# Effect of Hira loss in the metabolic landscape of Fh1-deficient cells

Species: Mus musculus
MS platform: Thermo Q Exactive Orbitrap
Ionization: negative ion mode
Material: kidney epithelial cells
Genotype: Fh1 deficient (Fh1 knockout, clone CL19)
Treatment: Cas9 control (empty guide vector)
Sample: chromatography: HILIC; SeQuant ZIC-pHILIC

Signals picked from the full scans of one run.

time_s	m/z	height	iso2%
536	306.087	1.3e5	-
536	710.141	9.3e4	-
536	460.111	9.3e4	-
537	124.045	3.0e5	-
537	124.000	2.9e5	-
537	123.972	2.9e5	-
537	492.121	2.5e5	-
537	585.126	1.9e5	-
537	749.083	1.6e5	-
538	499.053	5.7e5	22
538	124.001	3.9e5	-
538	624.068	2.8e5	-
538	206.011	8.4e4	-
538	273.001	7.5e4	-
539	79.957	5.2e5	-
539	133.087	1.4e5	-
539	221.985	9.9e4	-
539	93.019	8.5e4	-
540	166.023	1.0e5	-
540	264.161	8.4e4	-
541	125.005	7.3e5	-
541	286.061	2.2e5	-
541	106.981	2.1e5	-
541	141.019	1.7e5	-
541	378.099	8.8e4	-
543	506.126	2.7e5	-
543	631.141	1.8e5	-
543	196.062	8.0e4	-
543	141.056	7.3e4	-
544	85.029	5.7e5	-
544	305.075	5.1e5	-
544	268.104	1.3e5	-
544	228.052	1.1e5	-
544	346.128	1.0e5	-
544	136.041	8.2e4	-
545	299.119	1.8e5	-
545	125.014	1.0e5	-
545	194.050	8.4e4	-
545	140.986	7.1e4	-
546	436.160	3.4e5	-
546	135.030	2.1e5	-
546	78.957	1.3e5	-
546	188.093	1.3e5	-
546	310.115	1.2e5	-
546	270.099	1.0e5	-
546	592.199	1.0e5	-
546	139.023	8.4e4	-
546	203.093	7.3e4	-
547	71.014	4.7e5	-
547	341.151	2.9e5	-
547	112.052	2.5e5	-
547	125.900	2.4e5	-
547	328.118	2.4e5	-
547	231.051	1.3e5	-
547	97.030	1.2e5	-
547	152.044	1.0e5	-
547	277.059	8.8e4	-
547	144.030	8.3e4	-
547	506.219	8.3e4	-
547	154.052	7.3e4	-
548	227.093	4.0e5	-
548	245.115	3.7e5	-
548	316.117	2.8e5	-
548	239.112	1.7e5	-
548	199.098	1.5e5	-
548	116.035	1.5e5	-
548	328.156	1.2e5	-
548	191.057	9.7e4	-
548	123.009	7.8e4	-
548	342.084	6.7e4	-
550	210.077	1.2e5	-
550	279.077	1.0e5	-
550	344.151	8.6e4	-
550	275.093	7.5e4	-
550	197.082	6.7e4	-
550	345.144	6.6e4	-
551	202.084	4.2e5	-
551	152.996	3.8e5	-
551	79.525	3.2e5	-
551	146.046	2.8e5	-
551	181.028	2.7e5	-
551	78.958	2.5e5	-
551	638.215	1.6e5	-
551	644.270	1.5e5	-
551	442.126	1.5e5	-
551	283.107	1.1e5	-
551	167.012	1.0e5	-
551	167.054	8.0e4	-
552	230.020	7.5e5	-
552	575.201	4.3e5	-
552	213.017	4.1e5	-
552	281.096	1.0e5	-
552	557.189	7.7e4	-
552	288.050	6.8e4	-
553	423.158	8.4e5	-
553	513.200	6.2e5	-
553	334.127	5.3e5	-
553	300.086	3.5e5	-
553	349.163	3.4e5	-
553	192.989	3.2e5	-
553	162.077	3.0e5	-
553	360.070	2.5e5	-
553	125.001	2.3e5	-
553	354.073	2.1e5	-
553	258.039	1.9e5	-
553	292.073	1.9e5	-
553	832.304	1.7e5	-
553	303.097	1.6e5	-
553	93.009	8.4e4	-
553	219.004	8.2e4	-
553	294.070	7.8e4	-
553	285.046	6.8e4	-
554	96.970	7.2e5	-
554	282.092	3.7e5	-
554	78.959	3.3e5	-
554	303.105	1.5e5	-
554	156.991	1.2e5	-
554	340.079	1.0e5	-
554	93.019	8.1e4	-
554	254.989	7.1e4	-
555	125.900	2.4e5	-
555	411.166	1.9e5	-
555	110.072	1.8e5	-
555	176.057	9.6e4	-
555	94.993	8.1e4	-
555	166.041	8.1e4	-
555	724.287	7.6e4	-
555	359.074	7.4e4	-
555	167.054	7.3e4	-
555	242.044	6.8e4	-
556	189.077	2.0e5	-
556	127.051	2.0e5	-
556	348.088	1.3e5	-
556	174.077	1.2e5	-
556	223.134	9.6e4	-
556	375.155	7.6e4	-
558	309.132	2.3e5	-
558	166.062	1.0e5	-
558	680.261	7.6e4	-
559	155.060	2.1e5	-
559	400.130	1.1e5	-
559	272.115	9.3e4	-
559	245.104	8.4e4	-
559	228.065	8.0e4	-
559	336.142	8.0e4	-
559	186.077	7.1e4	-
560	131.046	1.2e5	-
560	170.046	8.0e4	-
561	304.062	2.8e5	-
561	365.116	2.6e5	-
561	137.036	1.9e5	-
561	154.069	1.1e5	-
561	342.135	9.5e4	-
561	171.030	6.6e4	-
562	268.740	1.9e5	-
562	184.109	7.1e4	-
563	297.973	3.0e5	-
563	126.905	8.1e4	-
565	288.077	4.5e5	-
565	215.033	4.0e5	-
565	154.037	3.4e5	-
565	290.092	3.3e5	-
565	141.075	2.7e5	-
565	125.900	2.1e5	-
565	420.119	1.8e5	-
565	178.816	1.7e5	-
565	444.200	1.5e5	-
565	183.083	1.3e5	-
565	375.951	1.1e5	-
565	386.183	1.1e5	-
565	167.054	9.9e4	-
565	180.813	7.7e4	-
565	260.981	7.5e4	-
565	363.024	7.0e4	-
565	136.863	7.0e4	-
566	283.975	4.1e5	-
566	282.977	4.0e5	-
566	285.065	1.4e5	-
566	450.103	1.3e5	-
566	176.817	1.2e5	-
566	155.002	1.0e5	-
566	466.169	7.5e4	-
566	261.114	7.2e4	-
567	359.956	5.5e5	18
567	239.015	2.8e5	-
567	266.741	1.9e5	-
567	172.993	1.6e5	-
567	530.190	1.1e5	-
567	341.945	7.8e4	-
567	374.095	7.7e4	-
567	166.060	7.1e4	-
568	288.121	4.8e5	-
568	142.917	9.1e4	-
568	264.743	8.7e4	-
569	297.057	1.2e5	-
570	172.001	1.1e5	-
570	137.987	8.0e4	-
572	194.906	3.3e5	-
572	252.885	2.3e5	-
572	313.932	1.3e5	-
